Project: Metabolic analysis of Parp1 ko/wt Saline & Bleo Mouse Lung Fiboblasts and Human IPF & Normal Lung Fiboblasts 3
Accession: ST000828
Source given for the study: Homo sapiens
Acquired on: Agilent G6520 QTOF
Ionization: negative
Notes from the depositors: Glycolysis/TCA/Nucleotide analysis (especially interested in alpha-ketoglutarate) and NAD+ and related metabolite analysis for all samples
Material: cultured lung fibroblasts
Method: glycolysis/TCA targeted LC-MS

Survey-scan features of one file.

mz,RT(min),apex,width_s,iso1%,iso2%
193.052,21.20,1.2e3,36,-,-
288.909,21.25,1.6e3,80,-,-
285.095,21.29,1.2e3,12,-,-
173.956,21.41,1.9e3,68,-,-
248.042,21.48,1.3e3,40,-,-
209.933,21.59,1.5e3,125,-,-
249.035,21.61,2.2e3,14,-,-
330.916,21.97,1.9e3,111,-,-
261.056,22.11,1.9e3,189,-,-
516.020,22.11,1.2e3,13,-,-
233.922,22.11,1.1e3,12,-,-
191.017,22.12,3.3e3,16,-,-
312.906,22.16,1.7e3,109,-,-
234.922,22.17,1.1e3,75,-,-
336.897,22.31,1.6e3,286,-,-
191.019,22.44,3.2e3,17,-,-
233.923,22.64,1.3e3,80,-,-
208.934,22.67,1.0e4,469,-,-
191.019,22.75,3.1e3,218,-,-
197.039,22.77,1.8e3,21,-,-
292.890,22.80,1.5e3,90,-,-
193.053,23.10,1.2e3,85,-,-
256.236,23.15,1.2e3,38,-,-
330.919,23.18,1.5e3,12,-,-
691.975,23.20,1.3e3,51,-,-
209.933,23.22,1.3e3,100,-,-
312.906,23.23,1.7e3,92,-,-
155.945,23.23,1.3e3,9,-,-
248.968,23.33,1.1e3,12,-,-
288.908,23.37,1.8e3,89,-,-
176.044,23.43,1.2e3,89,-,-
197.040,23.45,1.5e3,75,-,-
256.235,23.60,1.2e3,58,-,-
209.933,23.63,1.2e3,59,-,-
292.890,23.65,1.6e3,54,-,-
984.003,23.65,1.3e3,75,-,-
194.904,23.66,2.2e3,7,-,-
998.008,23.78,1.4e3,11,-,-
233.923,23.88,1.3e3,107,-,-
959.983,23.95,1.9e3,43,17,-
136.935,24.06,2.8e3,228,-,-
234.924,24.06,1.1e3,8,-,-
288.909,24.11,1.8e3,54,-,-
285.098,24.11,1.8e3,116,-,-
959.975,24.13,1.3e3,9,-,-
234.920,24.16,1.3e3,34,-,-
984.004,24.24,1.2e3,36,-,-
292.888,24.33,1.4e3,13,-,-
157.122,24.46,1.3e3,68,-,-
174.955,24.49,2.8e3,274,-,-
156.945,24.56,1.2e3,57,-,-
286.911,24.58,3.5e3,171,-,-
312.906,24.63,1.4e3,75,-,-
1042.039,24.64,1.3e3,67,-,-
209.932,24.71,1.2e3,16,-,-
197.039,24.73,1.5e3,29,-,-
234.922,24.76,1.1e3,23,-,-
984.008,24.78,1.3e3,27,-,-
193.053,24.81,1.2e3,44,-,-
285.098,24.91,1.7e3,122,-,-
157.124,24.96,1.3e3,6,-,-
176.044,24.99,1.5e3,63,-,-
959.982,25.04,2.0e3,18,-,-
336.895,25.04,1.1e3,9,-,-
691.970,25.09,1.6e3,9,-,-
209.933,25.21,1.2e3,48,-,-
256.235,25.39,1.2e3,77,-,-
234.921,25.44,1.3e3,63,-,-
233.924,25.45,1.2e3,39,-,-
176.043,25.49,1.3e3,18,-,-
984.008,25.50,1.2e3,48,-,-
208.070,25.60,1.2e3,185,-,-
258.920,25.74,1.9e3,74,-,-
209.934,25.77,1.4e3,23,-,-
176.046,25.80,1.3e3,12,-,-
312.905,25.87,1.6e3,35,-,-
233.925,25.90,1.2e3,15,-,-
286.911,26.07,3.3e3,93,-,-
193.056,26.10,1.4e3,11,-,-
234.921,26.12,1.3e3,62,-,-
209.933,26.18,1.1e3,50,-,-
983.992,26.27,1.2e3,6,-,-
305.021,26.42,1.2e3,5,-,-
233.923,26.45,1.3e3,53,-,-
984.010,26.52,1.2e3,20,-,-
288.908,26.58,2.1e3,123,-,-
156.944,26.58,1.1e3,102,-,-
292.890,26.61,2.1e3,156,-,-
232.924,26.63,6.2e3,166,-,-
172.957,26.65,2.4e4,391,-,-
154.946,26.66,1.3e4,361,-,-
136.935,26.66,3.3e3,172,-,-
155.946,26.66,1.5e3,89,-,-
310.899,26.66,1.2e3,45,-,-
197.807,26.73,1.2e3,43,-,-
156.945,26.78,1.2e3,35,-,-
173.957,26.80,3.1e3,307,-,-
288.910,26.83,1.2e3,19,-,-
343.070,26.85,1.4e3,19,-,-
195.810,26.88,1.2e3,33,-,-
285.100,26.90,1.7e3,38,-,-
288.906,26.90,1.6e3,16,-,-
285.096,26.95,2.3e3,16,-,-
470.254,26.95,1.2e3,63,-,-
248.046,26.95,1.2e3,10,-,-
257.818,27.00,1.3e3,36,-,-
489.277,27.01,1.1e3,16,-,-
255.821,27.05,1.4e3,35,-,-
261.056,27.10,2.9e3,61,-,-
235.180,27.10,2.3e3,135,-,-
171.102,27.11,1.3e3,47,-,-
433.293,27.11,1.2e3,36,-,-
311.167,27.13,4.9e3,34,-,-
297.152,27.15,1.9e3,20,-,-
279.163,27.15,1.1e3,25,-,-
1040.041,27.19,4.3e5,3,32,5
887.982,27.19,3.3e3,3,-,-
487.282,27.19,1.9e3,67,-,-
868.005,27.19,1.5e3,4,-,-
980.016,27.21,1.6e6,5,22,4
996.012,27.21,1.4e6,4,22,4
119.035,27.21,6.7e5,4,7,-
805.987,27.21,5.0e5,4,20,3
955.972,27.21,3.5e5,4,19,33
896.017,27.21,1.1e5,4,20,-
727.993,27.21,8.6e4,4,16,2
705.991,27.21,7.4e4,4,15,3
982.994,27.21,6.8e4,3,17,4
880.021,27.21,6.0e4,4,20,6
966.995,27.21,5.5e4,4,20,4
255.232,27.21,3.7e4,11,18,3
827.985,27.21,2.9e4,4,16,-
966.000,27.21,2.7e4,5,-,-
1176.236,27.21,2.6e4,4,36,9
151.054,27.21,2.6e4,4,-,-
283.263,27.21,2.4e4,5,24,3
855.977,27.21,2.3e4,4,20,33
581.957,27.21,1.7e4,5,14,-
1033.987,27.21,1.3e4,5,23,-
605.996,27.21,1.0e4,4,-,-
691.975,27.21,9.7e3,4,11,47
978.977,27.21,9.6e3,6,-,-
940.003,27.21,8.8e3,4,-,-
1030.011,27.21,8.5e3,6,30,-
796.021,27.21,8.3e3,4,-,-
1046.006,27.21,8.2e3,4,29,-
959.994,27.21,7.6e3,4,18,-
785.979,27.21,6.8e3,4,-,-
281.247,27.21,6.6e3,5,-,-
603.957,27.21,6.4e3,5,-,-
976.003,27.21,6.4e3,3,-,-
241.217,27.21,6.1e3,22,-,-
357.930,27.21,5.9e3,3,-,-
345.013,27.21,5.2e3,3,-,-
1174.217,27.21,5.2e3,6,39,-
305.248,27.21,5.1e3,4,-,-
311.169,27.21,4.9e3,24,23,-
1148.201,27.21,4.3e3,4,-,-
1062.020,27.21,4.2e3,5,32,-
303.232,27.21,3.9e3,4,-,-
882.996,27.21,3.9e3,5,47,-
780.027,27.21,3.8e3,4,-,-
303.003,27.21,3.8e3,3,-,-
1090.035,27.21,3.7e3,3,-,-
171.137,27.21,3.6e3,7,-,-
1163.196,27.21,3.6e3,3,-,-
305.019,27.21,3.4e3,5,-,-
989.012,27.21,3.3e3,4,-,-
593.977,27.21,3.3e3,4,-,-
387.021,27.21,3.2e3,5,-,-
1008.003,27.21,3.2e3,5,-,-
1162.218,27.21,3.2e3,3,-,-
627.998,27.21,3.1e3,3,-,-
908.051,27.21,3.1e3,5,-,-
924.046,27.21,3.0e3,3,-,-
876.999,27.21,3.0e3,4,-,-
1186.147,27.21,2.9e3,3,-,-
755.987,27.21,2.8e3,4,-,-
1190.246,27.21,2.6e3,3,-,-
952.018,27.21,2.6e3,3,-,-
889.013,27.21,2.5e3,5,-,-
935.970,27.21,2.5e3,6,-,-
1005.973,27.21,2.5e3,4,-,-
503.964,27.21,2.4e3,3,-,-
424.994,27.21,2.4e3,3,-,-
265.147,27.21,2.2e3,26,-,-
293.178,27.21,2.2e3,28,26,-
591.985,27.21,2.1e3,4,-,-
866.002,27.21,2.0e3,3,-,-
311.294,27.21,1.9e3,6,-,-
116.971,27.21,1.9e3,9,-,-
1031.985,27.21,1.7e3,4,-,-
1188.227,27.21,1.7e3,6,-,-
840.007,27.21,1.6e3,3,-,-
1078.106,27.21,1.5e3,3,-,-
1080.027,27.21,1.5e3,3,-,-
962.997,27.21,1.5e3,4,-,-
725.530,27.21,1.4e3,8,-,-
782.004,27.21,1.3e3,7,-,-
1036.050,27.21,1.3e3,6,-,-
994.023,27.21,1.3e3,7,-,-
727.550,27.21,1.2e3,5,-,-
254.216,27.21,1.2e3,5,-,-
709.945,27.21,1.2e3,7,-,-
141.016,27.23,3.0e4,5,5,-
59.014,27.23,8.6e3,6,-,-
113.021,27.23,6.5e3,4,-,-
253.216,27.23,6.5e3,5,20,-
227.201,27.23,5.3e3,5,20,-
978.973,27.23,5.1e3,8,-,-
242.177,27.23,4.8e3,6,-,-
181.009,27.23,3.4e3,4,-,-
223.020,27.23,2.5e3,6,-,-
195.025,27.23,2.0e3,7,-,-
1010.016,27.23,1.9e3,6,-,-
183.006,27.23,1.9e3,5,-,-
279.232,27.23,1.8e3,6,-,-
143.106,27.23,1.4e3,52,-,-
325.183,27.23,1.3e3,12,-,-
263.052,27.23,1.2e3,17,-,-
193.051,27.28,1.6e3,8,-,-
151.053,27.44,2.6e3,6,-,-
1031.015,27.44,1.3e3,88,-,-
996.010,27.49,1.5e5,7,22,-
896.016,27.49,7.6e3,7,-,-
1176.234,27.49,3.4e3,7,37,-
983.996,27.49,2.6e3,16,-,-
113.021,27.49,1.3e3,6,-,-
978.979,27.49,1.3e3,20,-,-
248.044,27.61,1.4e3,32,-,-
128.034,27.61,1.3e3,66,-,-
223.020,27.63,1.2e3,22,-,-
996.011,27.64,1.8e5,6,22,4
727.992,27.64,1.2e4,6,15,-
896.016,27.64,7.4e3,5,24,-
1176.236,27.64,2.9e3,6,41,-
151.054,27.64,2.2e3,6,-,-
581.956,27.64,2.2e3,7,-,-
1046.009,27.64,1.2e3,7,-,-
603.959,27.64,1.1e3,16,-,-
796.021,27.64,1.1e3,9,-,-
242.175,27.68,1.2e3,8,-,-
116.927,27.69,1.4e3,34,-,-
263.053,27.71,1.3e3,34,-,-
193.054,27.73,1.8e3,78,-,-
112.984,27.73,1.2e3,56,-,-
896.014,27.77,6.9e3,4,17,-
1176.233,27.77,2.9e3,4,-,-
984.000,27.77,2.8e3,15,23,-
959.978,27.77,1.6e3,26,-,-
345.013,27.77,1.4e3,7,-,-
255.823,27.79,1.2e3,10,-,-
136.932,27.87,1.5e3,77,-,-
195.904,27.94,1.1e3,9,-,-
281.247,27.96,1.4e3,121,-,-
116.971,27.96,1.4e3,24,-,-
171.102,27.96,1.2e3,42,-,-
728.992,28.06,1.9e3,15,-,-
896.014,28.07,4.8e3,5,-,-
983.996,28.07,2.1e3,6,-,-
171.137,28.07,1.6e3,71,-,-
286.912,28.09,1.5e3,21,-,-
121.032,28.11,1.1e3,14,-,-
174.954,28.12,1.2e3,39,-,-
193.053,28.16,2.0e3,44,-,-
258.919,28.16,1.2e3,26,-,-
116.973,28.22,1.4e3,20,-,-
305.015,28.22,1.4e3,16,-,-
897.020,28.22,1.4e3,4,-,-
856.981,28.22,1.3e3,55,-,-
828.985,28.22,1.1e3,8,-,-
248.043,28.39,1.7e3,16,-,-
274.050,28.39,1.3e3,83,-,-
286.911,28.44,1.6e3,69,-,-
171.102,28.47,1.3e3,5,-,-
293.177,28.52,1.4e3,32,-,-
248.046,28.59,1.6e3,9,-,-
171.102,28.62,1.4e3,60,-,-
293.175,28.74,1.6e3,18,-,-
217.001,28.89,3.2e3,12,-,-
253.218,28.89,1.4e3,16,-,-
116.970,28.92,1.6e3,40,-,-
248.044,28.97,1.8e3,58,-,-
177.040,28.98,1.2e3,5,-,-
959.984,29.05,3.8e3,7,-,-
171.137,29.05,1.5e3,36,-,-
151.053,29.05,1.1e3,66,-,-
121.032,29.12,1.1e3,53,-,-
345.086,29.15,1.1e3,32,-,-
293.177,29.22,1.4e3,32,-,-
325.017,29.27,1.2e3,29,27,-
208.071,29.32,2.0e3,150,-,-
195.904,29.33,1.2e3,71,-,-
253.215,29.43,1.7e3,71,-,-
128.035,29.53,1.6e3,119,-,-
265.147,29.61,1.3e3,65,-,-
253.218,29.65,1.6e3,13,-,-
983.991,29.66,2.1e3,20,25,-
297.152,29.68,1.2e3,78,-,-
271.084,29.70,1.3e3,20,-,-
248.046,29.73,1.7e3,10,-,-
293.177,29.76,1.3e3,62,-,-
171.101,30.08,1.1e3,53,-,-
1007.994,30.10,1.2e3,15,-,-
261.058,30.11,3.4e3,9,-,-
284.267,30.24,1.8e3,169,-,-
171.137,30.38,2.2e3,165,-,-
263.053,30.38,1.6e3,155,-,-
263.055,30.41,1.4e3,15,-,-
116.927,30.43,2.3e3,142,-,-
253.217,30.46,2.0e3,80,-,-
325.016,30.58,1.1e3,18,-,-
208.072,30.69,1.3e3,10,-,-
263.053,30.71,1.5e3,43,-,-
983.997,30.87,2.0e3,59,21,-
728.994,30.87,1.8e3,7,-,-
1008.002,30.87,1.4e3,55,27,-
256.235,30.89,2.7e3,89,-,-
210.931,30.91,1.9e3,113,-,-
258.916,30.97,1.1e3,4,-,-
983.996,30.99,2.1e3,30,-,-
253.217,30.99,1.1e3,29,-,-
116.972,31.01,1.3e3,19,-,-
1008.001,31.31,1.2e3,9,-,-
171.100,31.31,1.2e3,13,-,-
176.895,31.35,1.1e3,110,-,-
232.924,31.40,1.3e3,119,-,-
983.989,31.44,1.7e3,6,-,-
235.180,31.45,1.4e3,148,-,-
693.970,31.45,1.1e3,44,-,-
253.217,31.54,1.2e3,6,-,-
1007.996,31.57,1.1e3,18,-,-
281.247,31.60,1.5e3,121,-,-
263.053,31.62,1.5e3,18,-,-
345.088,31.64,1.3e3,10,-,-
357.933,31.65,1.1e3,17,-,-
176.892,31.70,1.2e3,14,-,-
171.102,31.77,1.1e3,21,-,-
116.928,31.84,2.5e3,89,-,-
263.052,31.85,1.6e3,32,-,-
227.201,31.89,1.9e3,198,-,-
256.236,31.93,2.4e3,23,-,-
171.101,32.03,1.3e3,12,-,-
195.905,32.05,1.4e3,218,-,-
248.040,32.12,1.7e3,9,-,-
281.248,32.30,1.3e3,33,-,-
210.932,32.38,1.5e3,27,-,-
1007.998,32.42,1.4e3,71,-,-
258.921,32.45,1.1e3,10,-,-
171.137,32.48,1.9e3,34,-,-
256.236,32.50,2.3e3,34,-,-
284.267,32.50,1.5e3,52,-,-
263.053,32.55,1.6e3,41,-,-
235.180,32.55,1.2e3,52,-,-
274.051,32.56,1.4e3,270,-,-
281.247,32.83,1.4e3,44,-,-
208.071,32.86,1.9e3,141,-,-
345.085,32.90,1.2e3,15,-,-
171.100,32.93,1.1e3,19,-,-
151.054,33.18,1.2e3,5,-,-
896.014,33.19,8.7e3,4,16,-
807.991,33.19,2.6e3,7,-,-
1176.235,33.19,2.5e3,4,34,-
715.972,33.19,1.4e3,14,-,-
796.023,33.19,1.3e3,18,-,-
154.946,33.26,2.5e3,85,-,-
284.268,33.28,1.2e3,12,-,-
171.137,33.36,1.8e3,47,-,-
171.100,33.38,1.2e3,41,-,-
235.181,33.39,1.3e3,6,-,-
171.136,33.54,1.8e3,24,-,-
856.979,33.66,1.7e3,274,-,-
137.891,33.71,1.2e3,41,-,-
121.030,33.71,1.1e3,18,-,-
983.990,33.84,1.5e3,21,-,-
171.101,33.91,1.2e3,43,-,-
174.990,33.92,1.1e3,9,-,-
256.235,33.94,2.5e3,82,-,-
217.002,33.96,3.2e3,133,-,-
227.199,33.96,2.0e3,9,-,-
241.216,34.11,2.2e3,37,-,-
171.135,34.11,1.6e3,17,-,-
121.033,34.11,1.3e3,59,-,-
1008.001,34.11,1.2e3,73,32,-
210.931,34.26,1.2e3,14,-,-
263.050,34.27,1.3e3,9,-,-
154.946,34.32,1.7e3,49,-,-
284.266,34.40,1.4e3,95,-,-
1008.007,34.44,1.1e3,6,-,-
274.052,34.47,1.5e3,24,-,-
210.932,34.52,1.5e3,13,-,-
1176.233,34.57,1.3e3,23,33,-
241.216,34.59,2.2e3,28,-,-
1007.992,34.59,1.2e3,11,-,-
176.988,34.62,1.2e3,19,-,-
210.929,34.85,1.3e3,21,-,-
1007.995,34.85,1.2e3,9,-,-
305.019,34.85,1.2e3,20,-,-
1008.011,34.92,1.1e3,6,-,-
